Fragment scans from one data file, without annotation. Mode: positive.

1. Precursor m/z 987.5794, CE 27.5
92.0874 119
252.9288 47
557.6229 44
629.2717 999
772.2172 43

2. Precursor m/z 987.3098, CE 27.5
85.0287 62
229.0487 50
303.0487 999

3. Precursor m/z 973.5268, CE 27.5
81.0702 40
643.2505 999
644.2552 43

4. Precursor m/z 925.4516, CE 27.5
67.0549 15
81.0704 7
85.0291 11
91.0546 7
93.0704 13
95.0862 10
97.0286 12
213.8395 8
347.0937 8
372.8438 7
405.1340 9
519.2966 15
786.2651 8
925.4554 999

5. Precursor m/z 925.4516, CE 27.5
67.0549 12
81.0704 10
85.0290 15
93.0699 14
97.0284 9
109.1012 7
313.8146 7
360.2803 7
388.3145 7
535.8714 7
592.3435 7
688.3102 8
755.4165 10
925.4548 999

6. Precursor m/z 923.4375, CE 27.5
69.5365 13
82.8541 11
84.5611 12
91.6485 11
280.4867 16
380.9489 17
527.0812 14
923.4368 999

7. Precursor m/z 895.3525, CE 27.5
421.2362 85
459.2109 55
460.2216 38
461.2329 63
487.2520 32
545.2533 257
547.2662 79
554.2303 79
555.2359 35
605.2679 78
641.2753 32
642.2803 131
863.3264 133
895.3436 999

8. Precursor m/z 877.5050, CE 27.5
148.9358 20
149.1671 19
190.0546 19
488.5196 22
877.5034 999

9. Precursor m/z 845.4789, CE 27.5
80.0446 17
81.0705 21
86.0969 112
124.9996 27
127.1154 20
184.0733 125
229.2315 20
253.0657 19
476.3325 20
538.7528 26
785.4882 28
845.4772 999

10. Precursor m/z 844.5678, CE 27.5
60.0814 93
71.0734 43
86.0967 458
98.9844 50
124.9995 329
184.0728 999

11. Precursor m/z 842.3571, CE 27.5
123.0438 46
137.0592 44
145.0644 63
167.0697 999
173.0591 112
181.0488 132
417.1529 365

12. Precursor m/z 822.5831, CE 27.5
60.0815 83
67.0549 54
71.0734 49
79.0548 40
81.0703 50
86.0968 480
93.0702 42
104.1071 47
124.9996 361
184.0728 999
291.1941 58
625.4443 66
704.4830 43
822.5828 74

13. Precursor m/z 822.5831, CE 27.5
60.0815 83
67.0549 54
71.0734 49
79.0548 40
81.0703 50
86.0968 480
93.0702 42
104.1071 47
124.9996 361
184.0728 999
291.1941 58
625.4443 66
704.4830 43
822.5828 74

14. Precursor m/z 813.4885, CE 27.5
274.0354 36
301.0636 35
322.8546 37
423.0116 41
566.4778 40
813.4864 999

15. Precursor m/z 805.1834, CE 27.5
180.9738 81
198.9847 999
216.9952 516
228.9951 87
240.9949 103
245.0499 47
249.0535 45
259.0059 84
283.0048 80
295.0591 112
301.0163 145
319.0263 46
323.0548 88
463.0679 389

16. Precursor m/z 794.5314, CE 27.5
60.0814 91
71.0735 59
86.0968 475
98.9843 43
124.9996 364
184.0728 999
794.5309 88

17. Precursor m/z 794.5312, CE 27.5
60.0814 86
71.0734 53
86.0967 481
98.9843 52
124.9996 329
184.0728 999
776.5219 58

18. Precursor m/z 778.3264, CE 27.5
167.0697 999
211.0958 69

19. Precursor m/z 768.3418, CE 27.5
137.0594 79
151.0751 41
167.0698 999
181.0854 52
211.0959 108
395.2026 68

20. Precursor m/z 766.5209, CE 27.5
60.0814 91
71.0734 42
86.0967 436
124.9995 310
184.0727 999
716.4831 125

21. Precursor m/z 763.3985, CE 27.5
60.0815 85
86.0967 433
124.9995 341
184.0727 999
185.0764 78
712.4531 55
713.4550 77
763.4012 899

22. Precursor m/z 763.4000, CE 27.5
60.0814 86
71.0734 52
86.0968 454
124.9996 325
184.0728 999
185.0765 95
712.4557 46
713.4543 80
763.4016 861

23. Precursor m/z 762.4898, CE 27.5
60.0814 75
71.0734 45
86.0968 414
124.9996 317
184.0728 999
712.4524 103

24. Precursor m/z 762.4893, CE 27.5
60.0814 78
86.0967 406
124.9996 306
184.0728 999
712.4522 107

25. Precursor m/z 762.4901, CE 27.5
60.0814 77
71.0735 51
86.0967 505
98.9842 41
124.9995 350
184.0727 999
762.4936 83

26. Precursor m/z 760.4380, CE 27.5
60.0814 93
71.0734 48
86.0967 490
124.9996 357
184.0727 999
760.4358 73

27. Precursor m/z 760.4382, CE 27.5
60.0814 94
71.0736 45
86.0967 460
124.9996 324
184.0728 999
760.4365 82

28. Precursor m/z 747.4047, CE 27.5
67.0549 24
69.0706 22
79.0547 21
81.0339 23
81.0702 22
85.1018 18
86.0970 17
91.0545 19
92.0872 31
95.0860 25
177.1140 25
184.0738 29
213.0236 18
747.4084 999

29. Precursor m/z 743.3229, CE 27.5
55.0550 13
67.0548 19
79.0544 13
81.0700 15
194.1279 12
264.2351 11
267.0902 18
285.1010 23
383.0136 11
564.1069 12
743.3222 999

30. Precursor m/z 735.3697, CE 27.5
95.0860 29
117.0139 23
337.8881 23
469.2652 27
735.3702 999

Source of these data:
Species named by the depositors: Nerium oleander
Mass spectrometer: Q Exactive
Project: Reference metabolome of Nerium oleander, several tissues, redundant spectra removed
